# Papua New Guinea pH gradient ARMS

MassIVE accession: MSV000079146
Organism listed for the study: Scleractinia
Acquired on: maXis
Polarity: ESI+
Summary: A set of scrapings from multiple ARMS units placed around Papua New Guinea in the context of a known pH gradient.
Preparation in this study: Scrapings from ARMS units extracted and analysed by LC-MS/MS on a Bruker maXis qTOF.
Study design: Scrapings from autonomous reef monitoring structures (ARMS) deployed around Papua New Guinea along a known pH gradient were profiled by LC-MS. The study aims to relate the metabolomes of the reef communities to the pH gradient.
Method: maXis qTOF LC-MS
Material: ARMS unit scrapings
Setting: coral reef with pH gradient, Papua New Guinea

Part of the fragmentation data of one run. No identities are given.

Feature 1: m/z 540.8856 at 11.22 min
mz,intensity
200.9495,100
158.9595,42
226.9465,25
197.9731,19
539.2656,16
238.1126,15
409.0227,15
516.1295,15
348.9774,14
351.1930,14
401.1001,14
129.9888,14
264.2646,14
265.9555,14
132.9824,13
162.9372,13
300.2982,13
366.9214,13

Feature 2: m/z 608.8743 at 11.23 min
mz,intensity
200.9485,100
226.9453,38
336.9240,20
265.9568,20
201.9521,16
158.9600,15
129.9819,11
305.9764,11
323.1434,11
145.9567,10
577.8645,10
242.9238,10
266.9655,10
298.0082,10
202.9523,10
221.9684,10
446.9124,10
197.9693,9

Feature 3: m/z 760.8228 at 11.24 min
mz,intensity
226.9464,100
336.9286,37
158.9595,35
420.8864,32
294.9380,31
362.9333,28
216.9214,21
362.9184,21
352.8946,21
472.9052,20
200.9446,17
430.9036,16
472.8716,16
488.8765,15
270.9711,14
652.8550,14
432.9146,14
268.9626,14

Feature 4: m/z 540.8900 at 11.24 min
mz,intensity
226.9489,100
200.9485,73
265.9514,28
158.9628,24
113.0913,23
129.9850,21
175.9573,18
193.0812,18
336.9468,18
132.9843,18
502.3451,17
121.0662,16
279.1525,16
269.9819,16
472.2505,15
498.3652,15
266.9700,14
289.1494,14

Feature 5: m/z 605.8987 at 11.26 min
mz,intensity
200.9496,100
265.9580,43
226.9476,42
336.9287,31
132.9877,29
158.9646,25
197.9745,18
135.0011,18
129.9866,16
569.3424,16
226.9916,15
90.9705,14
185.9462,14
380.9350,13
232.9552,13
266.9598,13
447.9033,12
435.8924,12

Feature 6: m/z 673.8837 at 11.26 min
mz,intensity
265.9596,100
226.9489,74
200.9513,49
336.9253,31
294.9336,28
362.9215,23
430.9190,22
268.9396,19
175.0387,19
601.8717,19
505.3738,19
243.9342,18
671.5737,18
268.9649,17
322.0059,17
364.9133,17
614.5788,17
264.9394,17

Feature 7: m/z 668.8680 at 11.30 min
mz,intensity
226.9515,100
430.9176,32
362.9268,26
158.9648,25
498.9088,20
634.9290,15
294.9423,14
634.8694,13
566.8867,11
200.9554,10
281.9312,8
568.9055,8
567.9123,8
666.5717,8
434.9044,7
474.9057,7
598.4941,7
90.9733,7

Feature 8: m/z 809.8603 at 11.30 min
mz,intensity
226.9543,100
401.9387,56
362.9286,44
265.9644,39
404.9120,32
472.9179,29
431.9195,28
244.9454,27
336.9363,24
365.1414,21
158.9636,21
228.9621,21
515.8934,21
534.9706,20
375.9291,19
516.9019,19
150.1283,18
733.9092,18

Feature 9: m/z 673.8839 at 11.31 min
mz,intensity
226.9509,100
265.9602,80
336.9294,80
200.9538,51
158.9653,43
362.9255,38
446.8891,27
401.9359,19
266.9683,18
393.3005,17
500.3938,17
197.9684,16
315.9348,16
334.2334,16
459.3183,16
201.9536,16
268.9448,16
283.1087,16

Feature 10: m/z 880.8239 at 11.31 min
mz,intensity
226.9509,100
634.8830,45
540.8863,39
362.9279,36
605.8974,26
608.8802,26
430.9157,25
676.8671,24
702.8812,22
812.8418,22
333.9554,21
537.9221,21
877.7240,21
158.9601,20
610.8706,20
498.9346,20
636.8872,17
721.8552,17

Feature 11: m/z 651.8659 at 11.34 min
mz,intensity
226.9524,100
336.9298,39
158.9647,38
242.9225,26
243.9407,24
401.9334,24
174.9380,19
620.9172,17
106.0635,15
135.0050,15
462.8786,14
498.8907,14
649.4604,14
227.9595,14
408.9008,13
235.1317,12
329.2279,12
288.8878,12

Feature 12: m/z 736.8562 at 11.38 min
mz,intensity
226.9502,100
362.9287,68
158.9594,39
498.9073,34
430.9118,30
462.8892,26
294.9363,20
320.2070,16
566.8951,16
310.9078,16
491.8895,16
634.8911,15
530.8685,15
563.3358,15
432.9128,14
702.8595,14
327.9095,14
478.2275,14

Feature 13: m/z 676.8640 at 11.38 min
mz,intensity
336.9248,100
401.9310,67
265.9637,66
226.9482,60
472.9054,45
362.9297,39
200.9518,36
404.9197,34
158.9664,31
430.9186,26
447.9069,25
270.9733,23
540.8814,22
381.2949,19
341.0155,17
607.4545,17
310.1483,16
674.5796,16

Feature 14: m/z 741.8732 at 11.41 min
mz,intensity
336.9236,100
265.9587,89
226.9494,76
200.9513,71
362.9288,63
404.9143,42
401.9389,38
447.9106,33
333.9608,25
294.9354,24
381.3065,23
243.0823,20
335.9589,20
201.9560,19
242.9303,19
405.9261,19
158.9612,19
354.8917,19

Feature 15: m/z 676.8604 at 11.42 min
mz,intensity
226.9511,100
336.9305,77
404.9132,66
472.9060,65
362.9264,40
265.9639,37
200.9543,22
430.9225,21
566.9055,21
652.8868,21
540.9017,21
515.8837,20
242.9212,19
305.1538,19
233.1213,17
402.9412,16
447.8976,16
480.3201,16

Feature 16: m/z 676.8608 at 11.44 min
mz,intensity
336.9254,100
226.9529,97
404.9142,74
265.9662,67
200.9525,54
158.9598,35
362.9267,34
446.8930,32
472.8985,31
498.9192,30
228.9534,29
473.9096,26
270.9817,22
469.9441,21
447.4663,21
430.9093,20
333.9465,19
673.4756,19

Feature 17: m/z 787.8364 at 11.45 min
mz,intensity
362.9285,100
226.9506,70
430.9157,30
379.9164,29
158.9678,28
265.9704,26
447.9103,23
469.9389,23
673.9044,20
757.5287,19
452.8458,19
589.9614,19
375.9451,18
378.9124,18
432.9109,18
566.9013,17
227.9638,17
472.9075,17

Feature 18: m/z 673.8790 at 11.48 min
mz,intensity
265.9614,100
200.9504,55
336.9284,52
226.9516,51
378.9017,28
266.9615,27
401.9447,22
129.9825,21
430.9169,21
472.9163,20
362.9290,20
294.9456,19
174.9401,19
267.9673,18
160.9716,17
370.9749,17
498.9226,17
298.9968,17

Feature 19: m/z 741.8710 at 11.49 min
mz,intensity
265.9604,100
226.9501,84
200.9502,50
404.9157,25
430.9087,23
503.8636,18
336.9215,18
333.9432,14
336.8225,14
467.1401,14
677.3896,14
276.2270,13
302.2556,13
434.8799,13
362.9334,12
381.2931,12
382.2964,12
739.6020,12

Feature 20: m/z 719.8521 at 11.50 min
mz,intensity
226.9481,100
362.9265,64
243.9377,47
336.9208,37
242.9266,32
430.9128,30
447.9070,28
265.9653,28
294.9409,21
378.9025,21
464.8631,20
449.1222,20
530.8955,19
46.0293,19
106.9477,18
448.8987,18
532.8599,18
295.1426,17

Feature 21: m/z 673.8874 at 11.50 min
mz,intensity
265.9582,100
200.9500,77
226.9498,66
158.9642,59
336.9273,27
404.9095,24
227.9525,22
362.9331,19
620.9163,17
268.9372,16
401.9564,16
379.9139,15
655.5291,15
651.8706,14
548.7946,14
319.2554,13
412.8463,13
443.9159,12

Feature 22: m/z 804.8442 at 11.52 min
mz,intensity
226.9494,100
362.9266,63
566.8908,42
430.9150,30
158.9581,27
770.8472,21
431.9181,19
498.9016,19
566.7702,16
375.9584,15
667.8541,15
567.9174,14
294.9285,14
227.9445,13
242.9240,13
634.8765,13
669.1868,13
702.8763,13

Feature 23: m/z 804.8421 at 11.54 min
mz,intensity
226.9513,100
430.9163,45
498.9070,33
702.8788,32
158.9661,24
566.9012,20
362.9298,19
634.8771,18
544.9329,18
801.6847,14
567.9020,14
242.9286,14
406.4339,13
771.8378,13
515.8854,11
669.1910,11
770.8457,11
90.9754,11

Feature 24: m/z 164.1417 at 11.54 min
mz,intensity
135.1044,100
134.0969,67
149.1224,39
120.0800,37
148.1096,27
107.0722,23
136.1058,22
164.1434,18
147.0824,12
131.0753,11
162.1307,11
122.0931,11
149.0900,10
108.0734,9
121.0895,9
95.0751,8
149.9978,6
136.0755,4

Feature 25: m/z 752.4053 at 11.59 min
mz,intensity
709.3847,100
226.9469,87
711.3798,49
712.3890,39
710.3822,34
336.9302,29
362.9271,25
568.9070,19
393.3029,17
447.8955,17
227.9574,17
294.9462,17
595.8634,17
265.9646,16
411.1614,16
515.9117,16
333.9499,15
395.2094,15

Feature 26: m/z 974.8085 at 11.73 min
mz,intensity
226.9510,100
430.9185,85
634.8861,82
498.9030,81
566.8922,75
362.9283,36
294.9364,27
702.8669,22
158.9627,19
839.8580,18
519.3525,16
770.8575,15
499.9125,14
663.8715,13
635.8737,13
501.9886,12
838.8583,11
568.8922,11

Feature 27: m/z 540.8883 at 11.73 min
mz,intensity
200.9520,100
336.9306,55
226.9507,46
265.9542,28
268.9391,23
227.9543,21
539.2709,19
90.9809,16
334.9358,15
266.9672,15
401.9317,14
402.3028,13
242.9249,13
407.2639,13
447.8934,13
251.1640,12
243.9465,12
296.9976,12

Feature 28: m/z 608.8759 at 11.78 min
mz,intensity
336.9263,100
265.9584,76
226.9495,75
200.9533,68
404.9173,42
362.9229,36
446.8845,28
406.9022,25
430.9208,25
158.9631,24
153.0522,22
570.8730,22
129.9858,22
294.9456,22
333.9602,21
379.9176,18
268.9380,18
249.1650,17

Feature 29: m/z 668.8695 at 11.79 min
mz,intensity
226.9507,100
430.9189,56
362.9269,50
566.8985,39
498.8987,25
227.9562,19
158.9626,16
294.9377,15
432.9126,14
135.0003,14
634.8749,11
200.9850,11
666.7678,11
532.8696,10
665.2680,10
270.9725,10
431.9258,10
363.9411,10

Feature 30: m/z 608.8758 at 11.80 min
mz,intensity
200.9497,100
336.9305,75
404.9187,46
226.9521,46
472.9093,42
265.9621,38
158.9635,36
362.9200,31
340.0623,22
242.9160,21
294.9491,19
430.9225,19
447.9169,19
307.9875,18
333.9437,18
379.9170,18
442.9059,16
401.9571,15

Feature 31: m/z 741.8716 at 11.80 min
mz,intensity
226.9521,100
336.9337,95
265.9632,58
200.9518,36
294.9301,34
158.9649,30
401.9397,26
333.9500,23
430.9047,22
377.1924,20
685.4244,20
243.9332,18
266.9677,18
446.9045,17
437.1698,17
563.4567,16
469.9217,16
400.9354,15

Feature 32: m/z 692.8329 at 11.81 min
mz,intensity
226.9507,100
352.8934,29
265.9727,29
472.8948,29
200.9533,22
422.2156,19
90.9772,19
404.9098,18
362.9315,16
420.8914,16
481.2246,16
216.9275,16
566.8810,15
336.9264,15
689.4774,14
176.9654,14
296.9467,14
540.8980,14

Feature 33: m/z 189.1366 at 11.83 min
mz,intensity
149.1195,100
134.0966,65
170.0974,22
159.1018,21
145.0909,21
150.1247,20
117.0646,18
175.1385,16
174.1286,16
146.0970,15
173.1077,13
116.0655,12
186.1197,12
148.1246,10
134.1534,9
173.1451,9
151.0797,5

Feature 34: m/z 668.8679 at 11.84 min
mz,intensity
362.9300,100
226.9525,95
430.9189,91
158.9635,41
566.8968,36
498.9134,34
294.9361,21
265.9633,19
264.9366,18
291.1560,17
446.8866,17
636.8745,17
242.9228,16
364.9298,15
484.9395,15
227.9614,15
462.8670,15
352.8951,14

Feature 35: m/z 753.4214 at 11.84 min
mz,intensity
685.4451,100
686.4382,38
226.9495,27
687.4531,23
709.3857,18
158.9615,13
605.9094,12
227.9583,11
710.3825,11
684.9449,10
410.1584,9
279.1522,9
294.9582,9
540.8901,9
334.9663,8
362.9272,8
232.0692,8
197.9722,8

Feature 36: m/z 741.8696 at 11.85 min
mz,intensity
226.9525,100
265.9623,52
336.9265,46
158.9660,30
129.9895,27
200.9503,25
401.9410,23
685.4399,21
135.0030,20
378.9114,18
702.8634,17
218.9593,17
379.9077,17
268.9360,17
404.9140,16
402.9394,15
227.9613,15
443.9422,15

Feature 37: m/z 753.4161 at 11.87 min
mz,intensity
685.4409,100
226.9503,72
686.4453,54
687.4374,30
709.3881,30
710.3775,28
430.9118,25
158.9640,21
699.8264,20
711.3687,20
294.9419,20
673.9100,19
401.9431,18
391.9014,18
410.8594,18
469.9472,18
712.3861,18
352.8908,17

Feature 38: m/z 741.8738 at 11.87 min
mz,intensity
336.9334,100
200.9523,73
226.9529,72
265.9613,59
404.9182,40
266.9614,36
401.9429,33
362.9212,30
469.9295,27
430.9240,26
472.9106,23
174.9408,20
228.9536,20
294.9431,20
408.9615,19
242.9239,19
308.1415,18
227.9731,18

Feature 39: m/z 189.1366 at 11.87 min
mz,intensity
149.1202,100
134.0966,74
173.1124,27
107.0723,20
159.0941,17
119.0733,16
150.1246,16
148.1099,15
174.1153,15
158.0865,15
108.9212,13
145.0883,13
160.1103,13
189.1400,10
161.1111,10

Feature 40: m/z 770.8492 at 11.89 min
mz,intensity
226.9515,100
362.9278,71
430.9187,34
158.9648,16
294.9387,11
498.9079,8
431.9235,5
228.9631,5
566.8906,5
702.8436,5
363.9365,4
636.8875,4
226.8411,3
265.9630,3
365.0465,3
200.9425,3
704.6614,2
263.1248,2

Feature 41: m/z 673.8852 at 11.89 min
mz,intensity
265.9636,100
226.9524,98
336.9293,89
200.9547,45
472.9086,36
266.9623,24
323.1281,21
310.9211,20
401.9530,19
305.1786,18
430.9111,18
313.0620,18
507.8653,18
242.8879,17
294.9421,17
437.8688,17
438.9606,16
265.9953,16

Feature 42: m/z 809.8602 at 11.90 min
mz,intensity
226.9505,100
150.1281,94
404.9138,37
430.9214,33
362.9259,28
151.1306,24
265.9632,24
472.9148,24
401.9451,19
158.9687,18
472.8611,17
242.9158,16
306.1703,16
404.9821,16
441.3071,16
200.9453,15
467.1915,15
447.9196,15

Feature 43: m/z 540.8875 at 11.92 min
mz,intensity
200.9537,100
265.9572,25
226.9532,23
129.9855,23
158.9615,20
135.0023,19
197.9779,16
269.0718,15
201.9591,15
143.9967,13
375.9441,13
202.0467,13
221.9753,13
130.9880,12
265.1459,12
198.9778,12
201.0466,12
254.2865,11

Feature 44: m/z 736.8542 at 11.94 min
mz,intensity
226.9519,100
430.9157,65
158.9617,52
362.9268,47
498.9101,39
634.8885,37
702.8685,23
90.9741,17
431.9265,16
298.0269,16
336.9269,16
566.8856,15
294.9464,15
537.9288,15
174.9389,14
367.1895,14
530.8576,14
265.9597,13

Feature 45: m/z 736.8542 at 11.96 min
mz,intensity
226.9522,100
362.9237,57
430.9140,47
498.8979,28
566.8922,24
702.8685,20
227.9509,19
158.9622,15
294.9405,15
228.9599,14
703.8755,10
567.9232,10
734.5223,10
603.1759,9
634.8712,9
515.8952,9
535.0476,9
701.8307,9

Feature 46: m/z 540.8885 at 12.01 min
mz,intensity
200.9526,100
158.9633,47
226.9486,37
129.9870,28
243.9458,26
197.9738,24
197.1150,16
310.9271,15
201.9603,14
282.1409,14
539.3508,14
254.2765,13
339.1440,13
265.9588,13
282.2880,13
283.2786,13
537.5775,12
270.9677,12

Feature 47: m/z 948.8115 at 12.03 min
mz,intensity
226.9514,100
676.8719,34
158.9626,25
608.8707,24
430.9155,24
744.8784,22
362.9316,22
673.8794,21
540.8825,19
566.8813,19
811.4123,17
469.9568,16
676.9263,16
884.9522,16
810.8657,16
242.9235,15
559.5066,15
677.8616,14

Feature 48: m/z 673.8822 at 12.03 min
mz,intensity
265.9608,100
226.9513,47
200.9526,44
336.9271,29
404.9086,22
430.9232,21
362.9293,19
197.9763,18
266.9597,16
354.8878,15
516.8454,15
671.5468,13
176.9697,12
445.0086,12
129.9843,11
158.9600,11
227.9512,11
269.9924,11

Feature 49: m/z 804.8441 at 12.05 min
mz,intensity
226.9516,100
430.9127,40
498.9021,37
362.9309,33
566.8938,26
294.9366,18
702.8619,17
469.9220,14
499.9044,12
431.9275,10
634.8773,10
106.9481,10
378.9122,10
601.2162,10
328.8831,9
773.8632,9
538.9435,9
771.8532,9

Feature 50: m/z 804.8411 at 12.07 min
mz,intensity
226.9499,100
634.8837,45
770.8560,37
566.8823,34
362.9243,31
430.9114,24
498.9019,20
158.9623,18
702.8585,16
242.9240,15
597.8882,14
106.9564,13
634.9280,13
265.9585,12
431.9162,12
401.9325,11
600.8616,11
294.9407,11

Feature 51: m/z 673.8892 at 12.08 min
mz,intensity
265.9601,100
226.9491,81
336.9266,75
200.9529,57
369.0446,28
434.8819,28
566.9219,28
362.9315,26
221.9687,25
301.1369,22
129.9922,22
106.9482,21
235.1335,21
671.5418,21
306.9879,19
268.9406,19
365.1400,18
158.9600,17

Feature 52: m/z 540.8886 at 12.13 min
mz,intensity
200.9522,100
129.9864,27
226.9528,24
252.2591,14
134.9998,14
460.3328,14
201.9559,13
158.9666,13
227.9568,12
179.0438,11
265.9624,11
130.9927,11
132.9864,11
240.0883,11
107.9674,10
493.5556,10
269.9928,10
90.9769,10

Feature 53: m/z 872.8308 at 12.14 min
mz,intensity
226.9511,100
430.9106,67
362.9282,29
227.9571,26
566.8986,25
702.8610,20
770.8467,17
780.3120,15
498.9046,15
294.9377,15
135.0601,14
651.8700,13
430.9734,13
600.8422,13
838.8381,13
469.9289,12
158.9606,12
159.9657,12

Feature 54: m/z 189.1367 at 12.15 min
mz,intensity
134.0963,100
149.1193,52
160.1098,19
189.1366,18
162.1251,17
150.1193,16
174.1271,15
145.0877,15
175.1165,15
134.1286,13
135.0994,13
132.0884,13
158.0935,12
148.1142,10
144.0803,10
174.0962,5

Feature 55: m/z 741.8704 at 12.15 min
mz,intensity
226.9496,100
265.9646,65
336.9245,34
200.9527,30
362.9273,30
158.9685,26
404.9144,24
129.9890,21
173.9570,19
401.9294,18
310.9205,17
593.0962,16
106.9505,16
367.7161,15
402.9368,15
489.8667,14
197.9796,13
270.9816,13

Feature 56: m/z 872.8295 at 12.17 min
mz,intensity
226.9488,100
430.9091,57
362.9265,35
498.9062,33
566.8830,29
634.8727,28
469.9156,26
294.9398,25
838.8471,25
227.9655,22
364.9156,19
540.8582,19
635.8955,19
559.5396,18
771.8697,18
134.0118,18
702.8582,18
265.9754,17

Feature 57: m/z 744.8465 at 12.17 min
mz,intensity
226.9506,100
430.9056,60
336.9245,50
404.9160,49
469.9265,47
608.8691,35
472.9026,32
540.8964,32
333.9555,31
362.9248,26
647.9090,24
498.8933,23
474.9432,22
538.0247,21
537.9785,21
537.9312,20
174.9397,19
447.9077,19

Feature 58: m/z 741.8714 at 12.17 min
mz,intensity
226.9523,100
265.9623,66
404.9225,55
200.9496,46
336.9249,37
362.9221,35
268.9568,32
337.9389,31
158.9586,30
401.9365,25
514.3555,22
381.2906,21
366.8951,21
174.9423,19
472.9077,17
129.9864,16
570.8618,16
430.9123,16

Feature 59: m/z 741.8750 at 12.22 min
mz,intensity
226.9886,100
336.9843,85
200.9859,73
266.0093,72
362.9886,40
158.9905,34
402.0069,32
515.9890,32
268.9923,30
470.0124,27
430.9890,25
437.2609,25
404.9819,22
387.2299,22
159.0281,20
739.6323,19
498.9893,19
449.0764,19

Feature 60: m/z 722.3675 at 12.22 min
mz,intensity
226.9892,100
158.9893,66
430.9989,40
472.9840,26
243.9837,23
362.9915,23
227.9939,21
253.0149,18
266.0063,18
537.9963,18
515.9819,18
398.8901,17
533.3464,17
502.9584,16
561.2258,15
531.9822,15
349.2101,15
382.3846,15

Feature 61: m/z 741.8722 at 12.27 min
mz,intensity
226.9673,100
336.9504,45
265.9806,39
362.9574,39
401.9737,25
404.9536,19
402.9715,17
200.9651,17
267.9900,15
488.9319,14
472.9395,14
349.2195,13
378.9367,12
739.6172,12
243.9608,11
634.9397,10
433.2682,10
268.9475,9

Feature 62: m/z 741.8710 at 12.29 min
mz,intensity
226.9559,100
265.9656,53
362.9359,42
336.9425,36
266.9719,28
200.9588,24
243.9516,22
294.9460,21
404.9240,21
566.9244,17
738.5845,15
422.8946,15
472.9140,15
469.9368,13
634.7072,13
381.3097,13
227.9591,12
242.9237,12

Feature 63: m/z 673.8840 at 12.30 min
mz,intensity
265.9662,100
200.9562,77
226.9542,77
437.2073,27
336.9309,27
158.9652,26
514.9234,24
333.9637,19
446.9024,18
294.9450,18
319.2397,17
378.9217,16
362.9388,16
266.9839,16
422.1460,16
221.9682,15
402.9461,15
227.9579,15

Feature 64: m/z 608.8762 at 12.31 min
mz,intensity
336.9218,100
404.9106,67
200.9521,64
265.9604,58
362.9272,42
430.9012,41
226.9496,38
266.9638,27
337.9313,23
305.1631,23
379.9253,21
270.9765,18
294.9368,17
333.9480,17
471.2457,16
228.9540,16
378.9121,16
268.9610,16

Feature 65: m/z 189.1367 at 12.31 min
mz,intensity
134.0965,100
149.1179,31
175.1396,29
174.1140,18
159.0879,16
120.0779,15
133.9011,14
144.0798,14
161.1024,13
145.0801,12
146.0910,12
132.0834,12
106.9048,10

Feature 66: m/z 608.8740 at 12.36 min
mz,intensity
200.9505,100
226.9501,64
158.9634,59
336.9218,43
265.9613,41
242.9223,35
129.9879,25
228.9556,21
249.1458,21
393.3193,19
430.9363,19
447.9068,19
135.0554,18
144.8744,18
266.9705,18
323.9112,18
200.9807,18
282.3183,18

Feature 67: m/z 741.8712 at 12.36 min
mz,intensity
226.9514,100
265.9584,83
362.9309,66
336.9297,47
404.9172,30
430.9210,30
498.8934,22
158.9652,21
401.9377,19
243.9476,18
106.9530,17
660.9199,17
294.9530,17
129.9879,16
174.9368,16
362.1461,15
469.9171,15
515.8922,15

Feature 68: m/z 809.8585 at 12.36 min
mz,intensity
226.9520,100
265.9651,67
362.9247,65
336.9288,36
401.9396,30
498.8969,27
227.9518,25
430.9151,23
469.9344,23
404.9140,22
566.8788,19
729.8425,18
364.9276,18
150.1264,17
702.8961,17
277.1855,16
437.1985,16
509.2597,15

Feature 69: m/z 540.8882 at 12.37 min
mz,intensity
200.9550,100
158.9622,36
135.0045,21
315.9057,17
197.9771,14
268.9377,14
270.9781,14
239.9588,13
226.9532,13
294.9427,13
538.5944,12
362.9290,12
123.0381,11
198.9776,11
177.0839,11
205.0449,11
265.9635,10
226.9874,10

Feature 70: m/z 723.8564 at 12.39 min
mz,intensity
226.9512,100
685.4265,46
430.9092,35
498.9170,31
200.9498,26
685.4578,22
431.9149,21
404.9242,20
194.1168,20
333.9516,19
158.9632,19
296.9585,18
337.9386,18
364.9152,18
589.0830,17
227.9533,17
362.9286,17
678.1794,16

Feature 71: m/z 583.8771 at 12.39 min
mz,intensity
226.9497,100
265.9534,51
158.9630,43
243.9389,24
242.9263,21
227.9563,19
123.1614,19
399.1735,16
547.3289,15
380.9874,14
515.2762,14
198.9574,14
337.0136,13
582.2679,12
107.9651,12
383.2438,12
129.9875,12
106.9499,11

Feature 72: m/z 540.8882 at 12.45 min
mz,intensity
200.9493,100
158.9631,36
265.9556,30
197.9783,25
226.9508,23
198.9595,21
129.9891,18
200.9773,18
283.2813,18
90.9801,17
286.0270,17
538.7379,17
338.9991,16
106.9538,15
270.9665,14
310.9288,13
539.3247,13
181.0776,12

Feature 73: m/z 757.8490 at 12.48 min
mz,intensity
226.9505,100
362.9218,35
430.9133,29
744.7529,20
420.8734,19
265.9615,17
158.9946,16
430.9504,16
432.9259,14
401.9525,14
556.9017,14
755.3704,14
472.9090,13
755.6658,13
158.9601,13
349.9250,13
294.9379,12
387.2074,12

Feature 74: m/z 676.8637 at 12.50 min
mz,intensity
226.9490,100
336.9268,54
265.9656,43
404.9163,40
430.9121,33
472.9040,28
294.9429,23
242.9232,20
227.9498,20
362.9240,19
470.9391,17
540.8949,17
469.9297,17
567.9346,17
305.1589,17
200.9581,16
159.9623,15
413.2752,15
